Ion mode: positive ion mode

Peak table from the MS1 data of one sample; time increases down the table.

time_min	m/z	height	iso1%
12.24	436.251	2.3e1	-
12.24	110.023	2.9e1	-
12.24	145.958	1.9e1	-
12.27	277.180	4.3e1	-
12.27	100.513	3.8e1	-
12.27	128.958	1.6e1	-
12.28	433.206	5.4e1	-
12.29	261.213	2.4e1	-
12.30	523.322	4.9e1	-
12.30	113.020	2.2e1	-
12.31	498.317	5.4e1	-
12.32	518.291	3.0e1	-
12.33	115.972	2.2e1	-
12.33	101.074	1.4e1	-
12.34	113.969	3.0e1	-
12.34	619.225	2.8e1	-
12.35	337.259	3.4e1	-
12.35	489.131	1.8e1	-
12.35	415.203	6.5e1	-
12.35	434.203	1.7e1	-
12.37	480.276	6.6e1	-
12.37	125.971	1.5e1	-
12.38	489.121	1.9e1	-
12.39	433.214	5.6e1	-
12.39	140.999	2.6e1	-
12.40	335.242	5.3e1	-
12.41	184.987	3.7e1	-
12.41	524.315	3.3e1	-
12.41	223.987	1.4e1	-
12.42	112.521	3.0e1	-
12.42	117.963	1.4e1	-
12.45	184.985	4.2e1	-
12.46	115.966	2.5e1	-
12.46	149.021	2.1e1	-
12.49	113.021	2.1e1	-
12.51	480.283	7.2e1	-
12.51	149.026	3.4e1	-
12.54	839.427	2.4e1	-
12.57	158.964	4.1e1	-
12.57	335.239	3.8e1	-
12.57	481.275	2.0e1	-
12.59	145.952	2.1e1	-
12.60	182.965	3.4e1	-
12.61	184.987	3.6e1	-
12.61	165.990	2.0e1	-
12.62	100.514	4.5e1	-
12.64	143.957	3.0e1	-
12.64	141.989	2.5e1	-
12.64	489.220	2.4e1	-
12.64	112.521	1.9e1	-
12.64	100.018	1.7e1	-
12.67	149.028	3.6e1	-
12.67	112.524	2.3e1	-
12.68	143.963	3.5e1	-
12.69	149.025	2.6e1	-
12.70	839.428	2.8e1	-
12.70	115.971	2.5e1	-
12.70	145.957	2.2e1	-
12.71	128.955	1.7e1	-
12.73	531.239	2.1e1	-
12.74	113.018	2.1e1	-
12.75	140.997	2.8e1	-
12.75	100.014	1.7e1	-
12.76	839.437	2.8e1	-
12.76	223.980	1.5e1	-
12.76	117.961	1.5e1	-
12.77	241.880	1.9e1	-
12.77	415.208	1.7e1	-
12.78	101.074	1.5e1	-
12.81	115.968	3.1e1	-
12.81	110.022	2.4e1	-
12.83	141.000	2.2e1	-
12.84	509.253	3.8e1	-
12.85	100.016	1.6e1	-
12.85	245.873	1.5e1	-
12.85	243.877	2.0e1	-
12.85	165.989	1.9e1	-
12.86	548.322	1.9e1	-
12.88	142.992	1.6e1	-
12.89	113.021	2.5e1	-
12.89	145.955	1.7e1	-
12.90	660.325	2.9e1	-
12.90	158.002	2.1e1	-
12.90	101.075	1.6e1	-
12.90	154.968	1.5e1	-
12.92	547.298	1.6e1	-
12.93	927.355	2.0e1	-
12.94	137.968	1.7e1	-
12.95	891.484	4.2e1	-
12.96	182.961	2.2e1	-
12.96	110.023	2.4e1	-
12.96	340.351	1.8e1	-
12.97	489.221	2.8e1	-
12.97	158.967	2.7e1	-
12.99	491.238	3.1e1	-
13.00	128.955	1.7e1	-
13.01	433.218	2.3e1	-
13.01	165.992	1.4e1	-
13.01	184.983	5.0e1	-
13.01	713.424	4.1e1	-
13.02	694.396	3.8e1	-
13.02	158.961	3.1e1	-
13.02	565.155	1.4e1	-
13.02	415.208	1.4e1	-
13.03	927.368	3.4e1	65
13.03	545.342	2.7e1	-
13.03	243.876	1.7e1	-
13.03	101.073	1.5e1	-
13.04	464.194	4.5e1	-
13.04	336.243	3.0e1	-
13.04	551.374	2.8e1	-
13.04	719.308	2.4e1	-
13.04	273.076	2.2e1	-
13.04	334.298	1.7e1	-
13.04	463.275	1.5e1	-
13.05	855.439	3.1e1	-
13.05	900.404	2.5e1	84
13.05	930.361	1.9e1	-
13.05	750.368	1.5e1	-
13.06	902.902	4.4e1	-
13.06	976.376	1.9e1	-
13.06	714.422	1.7e1	-
13.06	829.386	3.7e1	-
13.06	140.997	3.5e1	-
13.06	353.255	3.3e1	-
13.06	137.965	1.4e1	-
13.07	901.409	6.8e1	-
13.07	464.186	5.0e1	67
13.07	271.079	4.5e1	-
13.07	660.330	4.2e1	-
13.07	141.961	2.5e1	-
13.07	223.990	1.6e1	-
13.07	340.336	1.4e1	-
13.08	271.180	4.9e1	-
13.08	694.421	4.6e1	-
13.08	112.521	3.0e1	-
13.08	929.381	3.0e1	-
13.08	335.139	2.7e1	-
13.08	749.343	2.1e1	-
13.08	101.076	1.5e1	-
13.08	503.227	1.4e1	-
13.09	902.402	6.3e1	-
13.09	856.436	2.1e1	-
13.09	1029.289	2.0e1	-
13.09	968.353	1.8e1	67
13.11	588.322	4.3e1	-
13.11	622.330	2.2e1	-
13.11	589.336	1.4e1	-
13.12	875.440	3.5e1	-
13.12	186.977	2.4e1	-
13.13	243.884	1.5e1	-
13.14	141.979	4.4e1	-
13.14	467.181	2.6e1	-
13.14	115.969	2.5e1	-
13.15	839.414	2.2e1	-
13.15	110.022	2.0e1	-
13.15	142.991	1.5e1	-
13.16	158.964	2.1e1	-
13.17	336.243	1.5e1	-
13.17	489.317	1.4e1	-
13.17	595.258	7.3e1	-
13.17	113.971	2.2e1	-
13.18	137.970	1.5e1	-
13.18	158.005	1.4e1	-
13.20	145.953	1.8e1	-
13.20	507.304	1.7e1	-
13.23	457.202	5.0e1	-
13.23	241.882	1.7e1	-
13.24	141.000	3.0e1	-
13.25	165.983	1.8e1	-
13.26	184.981	4.5e1	-
13.27	110.023	2.2e1	-
13.28	491.238	7.6e1	-
13.28	223.987	2.3e1	-
13.28	145.957	1.6e1	-
13.28	101.076	1.7e1	-
13.28	510.256	1.6e1	-
13.29	474.239	1.5e1	-
13.30	491.138	3.9e1	-
13.30	182.967	2.9e1	-
13.30	493.137	1.6e1	-
13.30	339.269	1.5e1	-
13.31	435.232	5.1e1	-
13.32	489.135	1.7e1	-
13.32	154.970	1.6e1	-
13.32	463.258	1.6e1	-
13.33	335.244	2.5e1	-
13.33	340.346	1.4e1	-
13.34	491.249	7.6e1	-
13.34	509.264	3.8e1	-
13.35	338.261	6.0e1	-
13.35	140.995	3.0e1	-
13.35	506.219	1.9e1	-
13.35	241.880	1.6e1	-
13.36	532.236	1.7e1	-
13.38	338.265	4.9e1	-
13.38	473.233	4.7e1	-
13.38	113.972	2.2e1	-
13.39	261.214	3.9e1	-
13.39	302.967	2.4e1	-
13.39	466.234	2.3e1	-
13.41	509.249	5.7e1	-
13.41	143.962	5.1e1	-
13.41	539.155	4.1e1	-
13.41	141.988	2.7e1	-
13.41	302.961	2.6e1	-
13.41	839.433	1.9e1	-
13.42	312.249	4.6e1	-
13.42	141.960	2.4e1	-
13.42	541.153	2.2e1	-
13.44	139.990	6.9e1	-
13.44	338.264	4.5e1	-
13.45	184.985	5.7e1	-
13.45	336.315	4.2e1	-
13.45	113.020	3.8e1	-
13.45	263.233	3.4e1	-
13.45	839.419	1.9e1	-
13.45	565.159	1.4e1	-
13.47	115.971	2.4e1	-
13.47	100.017	1.7e1	-
13.48	336.308	4.5e1	-
13.48	457.210	3.8e1	-
13.48	418.218	2.3e1	-
13.48	113.971	2.1e1	-
13.48	154.976	1.5e1	-
13.49	241.883	2.0e1	-
13.50	112.522	2.8e1	-
13.50	165.989	1.9e1	-
13.50	158.961	2.2e1	-
13.51	541.161	2.5e1	-
13.51	142.993	1.7e1	-
13.52	111.121	1.7e1	-
13.52	839.439	1.6e1	-
13.52	917.427	1.6e1	-
13.53	447.229	6.8e1	-
13.53	115.969	2.7e1	-
13.54	893.410	2.7e1	-
13.56	290.596	2.7e1	-
13.56	537.158	1.6e1	-
13.56	639.075	1.5e1	-
13.57	491.126	2.3e1	-
13.57	493.135	1.9e1	-
13.58	184.981	6.3e1	-
13.58	111.524	5.5e1	-
13.58	536.154	1.4e1	-
13.59	186.971	3.5e1	-
13.60	263.230	4.5e1	-
13.60	633.377	2.7e1	-
13.60	145.953	2.1e1	-
13.60	271.087	2.0e1	-
13.60	565.177	1.6e1	-
13.61	142.989	1.8e1	-
13.61	100.015	1.7e1	-
13.61	565.159	1.9e1	-
13.63	965.442	1.7e1	-
13.64	534.242	1.5e1	-
13.65	531.240	3.9e1	-
13.65	186.978	3.3e1	-
13.66	473.238	7.1e1	-
13.66	223.984	2.4e1	-
13.67	509.256	5.8e1	33
13.67	270.083	3.0e1	-
13.67	419.235	1.5e1	-
13.70	483.245	4.2e1	-
13.70	492.251	2.6e1	-
13.71	115.969	2.9e1	-
13.71	141.000	2.8e1	-
13.71	506.230	2.8e1	-
13.71	158.963	2.1e1	-
13.71	264.226	1.7e1	-
13.71	639.086	1.6e1	-
13.72	312.250	6.9e1	-
13.72	532.232	1.8e1	-
13.72	223.995	1.6e1	-
13.72	291.596	1.4e1	-
13.73	141.982	4.0e1	-
13.73	333.124	2.8e1	-
13.73	510.253	1.9e1	-
13.74	531.231	4.0e1	-
13.74	540.153	2.1e1	-
13.75	338.261	4.0e1	-
13.76	277.203	4.6e1	-
13.76	186.980	3.4e1	-
13.76	243.880	2.9e1	-
13.76	699.321	1.4e1	-
13.77	270.087	3.2e1	-
13.77	101.074	2.4e1	-
13.78	491.142	4.0e1	-
13.78	182.962	3.3e1	-
13.79	747.366	4.7e1	-
13.79	483.237	3.7e1	-
13.79	599.372	2.3e1	-
13.80	545.349	6.6e1	-
13.80	140.995	3.7e1	-
13.80	742.404	2.9e1	-
13.80	564.348	1.6e1	-
13.80	264.231	1.4e1	-
13.83	435.230	3.0e1	-
13.83	748.374	1.8e1	-
13.83	165.987	1.5e1	-
13.83	280.258	1.4e1	-
13.83	143.961	5.1e1	-
13.83	458.208	1.5e1	-
13.84	113.019	3.5e1	-
13.84	546.340	1.9e1	-
13.87	110.022	2.2e1	-
13.87	391.173	1.5e1	-
13.88	142.994	2.1e1	-
13.89	186.979	3.4e1	-
13.89	429.288	1.6e1	-
13.90	337.256	7.7e1	-
13.91	101.074	2.0e1	-
13.92	491.134	2.9e1	-
13.92	113.969	2.1e1	-
13.93	115.970	2.1e1	-
13.93	158.968	1.8e1	-
13.94	113.966	1.9e1	-
13.94	141.986	4.5e1	-
13.95	551.380	1.7e1	-
13.95	101.080	1.5e1	-
13.96	184.983	6.2e1	-
13.96	182.963	3.4e1	-
13.97	491.143	3.4e1	-
13.97	165.987	2.4e1	-
13.98	634.386	1.9e1	-
13.99	533.396	2.0e1	-
14.00	599.367	5.7e1	-
14.00	112.521	3.6e1	-
14.00	223.986	2.4e1	-
14.00	618.387	1.7e1	-
14.00	184.985	6.8e1	-
14.00	143.964	5.8e1	-
14.01	435.229	3.3e1	-
14.01	418.221	3.2e1	-
14.01	616.368	2.7e1	-
14.01	110.023	2.0e1	-
14.01	145.958	2.0e1	-
14.01	113.969	1.4e1	-
14.02	600.361	4.5e1	-
14.02	649.364	1.5e1	-
14.03	111.524	5.7e1	-
14.03	633.374	3.5e1	-
14.03	634.365	2.0e1	-
14.03	284.898	1.7e1	-
14.04	115.969	2.5e1	-
14.05	550.357	2.4e1	-
14.05	263.228	7.1e1	-
14.06	140.995	4.0e1	-
14.07	100.016	2.1e1	-
14.08	355.264	3.9e1	-
14.08	270.592	1.8e1	-
14.09	312.250	2.5e1	-
14.10	145.954	1.6e1	-
14.11	281.228	2.0e1	-
14.11	541.153	4.4e1	-
14.11	290.598	2.4e1	-
14.11	615.377	2.1e1	-
14.11	491.129	1.8e1	-
14.13	610.314	2.6e1	-
14.13	375.282	2.3e1	-
14.13	435.057	1.9e1	-
14.14	418.224	1.9e1	-
14.14	527.205	1.6e1	-
14.15	483.238	4.7e1	-
14.16	243.205	2.7e1	-
14.16	619.390	1.4e1	-
14.16	109.109	2.6e1	-
14.16	101.075	2.5e1	-
14.16	235.162	2.0e1	-
14.16	313.253	1.6e1	-
14.17	814.350	3.9e1	-
14.17	269.075	3.7e1	-
14.17	435.244	2.1e1	-
14.17	484.247	1.4e1	-
14.18	261.215	6.5e1	-
14.18	143.957	2.4e1	-
14.18	1043.532	2.0e1	-
14.18	123.119	1.9e1	-
14.18	1050.498	1.6e1	-
14.19	1048.532	4.7e1	-
14.19	987.426	1.9e1	-
14.19	100.018	1.4e1	-
14.20	312.250	3.2e1	-
14.21	867.240	4.1e1	-
14.22	273.073	6.4e1	-
14.22	386.169	5.2e1	-
14.22	965.458	3.7e1	-
14.22	1123.503	1.5e1	-
14.23	764.329	7.6e1	-
14.23	425.269	5.9e1	-
14.23	1421.790	5.6e1	104
14.23	731.423	5.2e1	-
14.23	726.354	5.1e1	-
14.23	831.218	4.9e1	-
14.23	253.172	4.4e1	-
14.23	1146.618	3.1e1	-
14.23	718.349	3.0e1	-
14.23	1216.603	2.8e1	-
14.23	1805.435	1.8e1	-
14.23	1201.511	1.6e1	-
